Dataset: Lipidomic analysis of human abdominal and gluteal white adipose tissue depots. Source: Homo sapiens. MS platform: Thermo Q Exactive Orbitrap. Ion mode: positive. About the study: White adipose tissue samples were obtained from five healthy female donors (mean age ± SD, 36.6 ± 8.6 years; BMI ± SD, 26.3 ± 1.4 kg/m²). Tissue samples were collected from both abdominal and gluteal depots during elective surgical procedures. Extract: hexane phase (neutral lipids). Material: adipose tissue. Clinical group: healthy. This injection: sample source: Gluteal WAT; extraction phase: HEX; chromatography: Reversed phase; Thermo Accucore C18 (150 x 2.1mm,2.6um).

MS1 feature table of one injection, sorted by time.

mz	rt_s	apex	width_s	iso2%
702.4162	723	7.5e4	19	-
425.3665	723	7.4e4	75	-
257.1001	723	7.3e4	35	-
563.4663	726	1.5e6	13	-
453.4429	726	1.6e5	11	-
702.5378	726	1.1e5	168	-
299.2224	726	8.0e4	91	-
266.1735	726	7.6e4	141	-
558.5109	729	4.3e5	13	-
523.4736	729	9.5e4	16	-
601.5235	731	5.8e5	27	-
700.5759	731	1.5e5	53	-
728.6083	731	9.7e4	13	-
577.4458	731	7.1e4	21	-
657.4876	734	1.4e6	13	-
664.5890	734	6.0e5	11	-
685.5209	734	3.7e5	11	-
680.5639	734	2.6e5	11	-
416.3746	734	1.9e5	315	-
684.5797	734	1.7e5	61	-
689.5338	734	1.5e5	51	-
682.3651	734	9.1e4	40	-
455.3147	734	8.7e4	155	-
504.3913	734	8.6e4	150	-
575.5050	737	5.1e5	13	-
337.2743	737	4.7e5	16	-
564.5004	737	3.3e5	8	-
636.6025	737	1.0e5	11	-
459.3034	737	9.2e4	96	-
446.3489	737	7.8e4	123	-
631.4710	739	1.3e6	13	-
659.5064	739	4.1e5	11	-
683.4848	739	2.7e5	13	-
574.5424	739	1.9e5	13	-
407.2846	739	1.5e5	230	-
314.2778	739	1.3e5	53	-
408.2313	739	9.5e4	168	-
375.3226	739	8.6e4	91	-
626.5373	742	1.2e6	29	-
600.5217	742	8.3e5	32	-
631.4930	742	7.3e5	24	-
605.4774	742	5.4e5	29	-
358.2018	742	2.6e5	334	-
647.4658	742	2.3e5	19	-
621.4508	742	1.5e5	24	-
372.1671	742	8.7e4	144	-
711.5977	742	8.1e4	37	-
704.0112	742	7.3e4	48	-
490.3762	742	6.8e4	29	-
378.9015	742	6.7e4	24	-
550.5575	745	5.0e5	13	-
671.4875	745	3.2e5	11	-
939.7645	745	3.2e5	11	-
934.8101	745	3.2e5	13	-
651.3370	745	6.9e4	37	-
652.5530	747	7.0e5	37	-
657.5090	747	5.1e5	32	-
673.4820	747	1.5e5	27	-
662.5740	750	3.0e5	13	-
667.5308	750	2.0e5	19	-
908.7931	750	1.6e5	21	-
577.4827	750	1.5e5	13	-
680.5838	750	1.2e5	27	-
395.2893	750	8.4e4	29	-
385.8739	750	8.1e4	69	-
461.3650	750	7.6e4	27	-
469.3942	750	7.2e4	101	-
486.3804	753	6.8e4	24	-
456.1416	753	6.3e4	32	-
302.1451	755	1.7e5	173	-
573.5339	755	1.3e5	11	-
659.2895	755	6.7e4	29	-
457.2734	755	6.6e4	13	-
425.3665	758	7.8e4	53	-
281.2119	758	7.0e4	24	-
751.6296	758	6.1e4	27	-
529.4633	761	4.5e5	13	-
597.4873	761	4.3e5	13	-
624.5581	761	3.2e5	13	-
629.5141	761	2.5e5	13	-
725.6133	761	1.0e5	152	-
261.1118	761	9.1e4	434	-
644.4959	761	8.2e4	51	-
255.1962	761	7.9e4	51	-
307.8574	761	7.1e4	67	-
424.2037	761	7.1e4	43	-
532.8833	761	6.3e4	16	-
922.2931	763	6.5e5	11	75
764.6421	763	6.0e5	40	-
678.5687	763	6.0e5	24	-
769.5974	763	5.0e5	35	-
683.5242	763	4.4e5	21	-
785.5710	763	1.2e5	13	-
759.5550	763	9.1e4	11	-
558.4030	763	6.9e4	11	-
738.6262	766	5.5e5	32	-
603.4978	766	4.2e5	13	-
743.5816	766	4.0e5	21	-
598.5423	766	3.5e5	13	-
568.4290	766	2.1e5	13	-
699.4981	766	1.1e5	16	-
713.6138	766	1.1e5	59	-
717.5657	769	1.5e5	21	-
375.3226	769	7.2e4	19	-
325.2380	769	6.3e4	32	-
795.6132	771	3.5e5	21	-
644.5636	771	1.5e5	16	-
252.1894	771	1.0e5	149	-
429.3739	771	8.4e4	24	-
790.6576	774	4.9e5	21	-
712.6101	774	2.5e5	37	-
577.4823	774	2.2e5	11	-
412.8543	774	1.0e5	61	-
391.1082	774	7.8e4	48	-
419.3531	777	1.3e6	13	-
704.5840	777	3.5e5	24	-
548.4612	777	3.2e5	11	-
714.5896	777	3.0e5	16	-
614.5363	777	2.8e5	19	-
662.5740	777	2.7e5	13	-
709.5436	777	1.8e5	21	-
619.4929	777	1.7e5	21	-
504.8612	777	9.5e4	59	-
459.3038	777	8.2e4	21	-
919.8177	777	8.1e4	40	-
454.2941	777	8.0e4	104	-
531.4790	779	1.1e6	13	-
562.5211	779	5.4e5	16	-
765.6454	779	3.3e5	40	-
253.1806	779	8.7e4	53	-
514.3776	779	8.5e4	59	-
301.9010	779	8.3e4	61	-
495.8353	779	7.9e4	37	-
452.2352	779	7.7e4	51	-
426.8428	779	7.6e4	64	-
894.8089	779	7.6e4	27	-
259.1912	779	7.5e4	24	-
725.5194	782	1.0e5	29	-
385.1549	782	8.5e4	75	-
768.7067	782	7.7e4	29	-
469.3303	785	1.6e5	310	-
640.5547	785	1.5e5	37	-
336.1295	785	1.5e5	176	-
728.6077	785	9.5e4	19	-
642.5338	785	8.9e4	21	-
301.2937	785	6.6e4	27	-
591.3982	787	3.0e5	11	-
530.5163	787	1.4e5	11	-
270.2799	787	1.1e5	155	-
404.3017	787	8.9e4	187	-
709.8270	787	7.9e4	53	-
454.8668	787	7.3e4	67	-
478.8452	790	1.1e5	163	-
666.5688	790	1.0e5	35	-
439.8171	790	9.6e4	24	-
546.8329	790	9.1e4	149	-
342.8696	790	8.7e4	56	-
479.2630	790	7.9e4	61	-
328.3582	790	7.4e4	72	-
393.2994	795	5.2e5	181	-
349.0610	795	9.7e4	171	-
427.8476	795	8.1e4	67	-
337.2358	795	7.7e4	141	-
596.6104	801	2.8e5	11	-
818.1898	801	1.7e5	16	-
742.6211	801	1.2e5	27	-
256.2642	801	1.2e5	321	-
299.2224	801	8.5e4	51	-
701.4111	801	7.9e4	21	-
341.2330	801	7.6e4	27	-
766.6933	801	7.2e4	24	-
603.5352	803	1.0e6	13	-
666.6043	803	9.4e5	13	-
687.5358	803	8.6e5	13	-
711.5151	803	6.4e5	11	-
682.5784	803	5.7e5	11	-
729.5846	803	3.7e5	11	-
621.5468	803	3.5e5	11	-
698.5940	803	2.7e5	19	-
703.5481	803	2.2e5	13	-
756.6387	803	2.0e5	21	-
701.4871	803	2.0e5	11	-
819.1911	803	1.6e5	13	-
392.2657	803	9.9e4	211	-
782.6515	803	9.5e4	35	-
446.3488	803	8.0e4	43	-
628.4999	803	7.7e4	16	-
339.2898	806	1.5e6	19	-
778.6570	806	2.1e5	133	-
657.5893	806	2.0e5	11	-
575.5046	806	1.2e5	61	-
783.6124	806	1.0e5	16	-
376.2704	806	8.3e4	35	-
257.1001	806	7.9e4	19	-
300.2177	806	7.6e4	72	-
667.5285	809	1.5e6	13	24
633.5085	809	1.3e6	24	-
649.4816	809	4.5e5	13	-
521.3829	809	3.1e5	323	-
683.5017	809	3.1e5	11	-
